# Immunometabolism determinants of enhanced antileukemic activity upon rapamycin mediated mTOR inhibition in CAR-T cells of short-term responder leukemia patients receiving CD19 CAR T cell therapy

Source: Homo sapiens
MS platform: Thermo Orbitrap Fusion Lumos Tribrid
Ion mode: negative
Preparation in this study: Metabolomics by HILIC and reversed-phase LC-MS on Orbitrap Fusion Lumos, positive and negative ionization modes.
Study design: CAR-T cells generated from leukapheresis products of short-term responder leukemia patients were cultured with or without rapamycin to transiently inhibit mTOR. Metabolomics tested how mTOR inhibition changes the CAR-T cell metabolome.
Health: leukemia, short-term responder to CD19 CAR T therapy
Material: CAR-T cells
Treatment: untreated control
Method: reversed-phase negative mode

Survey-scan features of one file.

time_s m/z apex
69 792.923 3.4e5
69 423.881 3.1e5
69 303.922 3.1e5
69 516.826 3.1e5
69 251.989 2.9e5
69 373.024 2.9e5
69 117.929 2.8e5
69 334.008 2.8e5
69 362.106 2.7e5
69 543.836 2.5e5
69 333.060 2.4e5
69 647.863 2.3e5
69 293.043 2.0e5
69 245.962 2.0e5
69 283.945 1.5e5
70 505.923 6.8e5
70 630.819 6.7e5
70 410.820 6.6e5
70 592.779 6.0e5
70 794.741 6.0e5
70 363.982 5.9e5
70 772.759 5.9e5
70 280.036 5.8e5
70 296.895 5.7e5
70 450.839 5.4e5
70 225.987 5.3e5
70 525.978 4.8e5
70 750.777 4.7e5
70 152.884 4.7e5
70 169.834 4.6e5
70 258.874 4.3e5
70 348.820 4.1e5
70 150.887 4.0e5
70 290.861 3.9e5
70 254.902 3.9e5
70 167.837 3.9e5
70 344.019 3.6e5
70 250.861 3.3e5
70 403.794 3.3e5
70 625.882 3.0e5
70 565.815 2.9e5
70 690.756 2.9e5
70 497.972 2.8e5
70 548.816 2.7e5
70 248.864 2.7e5
70 316.909 2.7e5
70 617.931 2.6e5
70 503.997 2.5e5
70 483.941 2.4e5
70 310.864 2.3e5
70 378.013 2.2e5
70 417.939 2.1e5
70 463.978 2.0e5
70 668.775 1.9e5
70 623.956 1.8e5
70 458.850 1.8e5
70 465.794 1.6e5
70 595.949 1.6e5
70 312.861 1.5e5
70 346.016 1.3e5
70 289.033 1.3e5
70 286.820 1.2e5
70 470.701 1.1e5
70 170.902 6.7e5
70 510.859 5.6e5
70 196.951 4.8e5
70 330.880 4.7e5
70 138.915 4.0e5
70 206.002 3.9e5
70 191.020 2.6e5
70 172.900 2.4e5
70 572.009 2.2e5
70 474.032 2.1e5
70 102.056 2.1e5
70 475.990 2.0e5
70 428.857 2.0e5
70 197.895 1.8e5
70 531.991 1.1e5
71 381.812 7.2e5
71 158.925 6.3e5
71 259.023 4.3e5
71 165.041 3.9e5
71 452.050 3.1e5
71 294.070 3.0e5
71 138.890 2.8e5
71 108.902 2.8e5
71 178.940 2.5e5
71 383.809 2.4e5
71 110.899 1.9e5
71 323.806 1.6e5
71 179.892 1.5e5
71 412.032 1.5e5
71 550.027 1.4e5
71 270.065 1.1e5
71 219.839 1.0e5
71 443.812 9.1e4
71 294.928 6.8e4
71 235.832 5.1e5
71 376.102 2.7e5
71 268.983 1.4e5
71 139.985 1.3e5
71 279.049 9.1e4
71 445.054 9.0e4
71 317.816 8.8e4
71 237.829 8.8e4
71 581.831 8.2e4
71 259.859 8.0e4
72 171.007 6.4e5
72 233.007 3.9e5
72 234.835 9.4e4
72 124.965 7.5e4
72 290.966 6.9e4
73 176.896 2.4e5
73 178.894 2.2e5
73 241.012 9.3e4
73 194.958 1.0e5
73 198.866 8.1e4
74 134.899 2.7e5
74 225.829 1.9e5
74 263.803 1.2e5
74 406.076 1.1e5
74 229.012 1.1e5
74 157.037 9.1e4
74 132.953 7.3e4
74 308.099 5.2e5
74 124.992 3.5e5
74 345.080 3.2e5
74 213.803 1.9e5
74 134.904 1.2e5
74 367.062 9.9e4
74 428.058 9.5e4
74 286.843 7.1e4
74 158.863 6.9e4
75 159.966 1.1e5
76 154.869 5.9e5
76 156.866 3.8e5
76 151.875 2.5e5
76 134.901 2.4e5
76 170.848 1.9e5
76 241.759 1.7e5
76 208.812 1.3e5
76 446.675 1.3e5
76 173.843 3.0e5
76 210.809 1.9e5
76 178.834 1.2e5
76 447.064 1.1e5
76 177.837 1.1e5
76 243.756 1.0e5
76 239.761 9.4e4
76 212.806 9.0e4
76 390.735 8.2e4
76 420.651 7.0e4
76 205.817 6.8e4
77 197.798 4.4e5
77 425.082 3.9e5
77 175.840 3.1e5
77 199.794 2.1e5
77 444.678 9.6e4
78 316.708 2.8e5
78 260.768 7.0e4
79 195.804 4.4e5
79 117.929 2.9e5
79 318.705 1.9e5
79 314.712 1.8e5
79 299.731 9.4e4
79 195.820 2.4e5
79 295.737 1.4e5
79 442.005 1.1e5
80 203.799 5.4e5
80 181.839 3.6e5
80 297.734 1.8e5
80 420.023 1.5e5
80 165.844 1.1e5
80 154.899 1.0e5
80 195.795 8.6e4
80 541.087 7.7e4
80 195.832 7.4e4
80 138.921 7.3e4
81 380.005 1.2e5
81 152.884 2.0e5
81 150.887 1.9e5
81 197.788 8.9e4
81 377.087 8.4e4
82 197.819 4.2e5
82 162.842 3.2e5
82 199.816 2.0e5
82 197.825 1.2e5
82 168.833 9.8e4
82 262.765 7.9e4
82 206.870 7.4e4
83 164.840 3.6e5
83 161.850 3.2e5
83 245.044 3.1e5
83 166.836 2.5e5
83 178.879 1.4e5
83 168.851 1.4e5
83 161.843 1.3e5
83 159.879 1.0e5
83 180.876 1.0e5
83 268.802 9.9e4
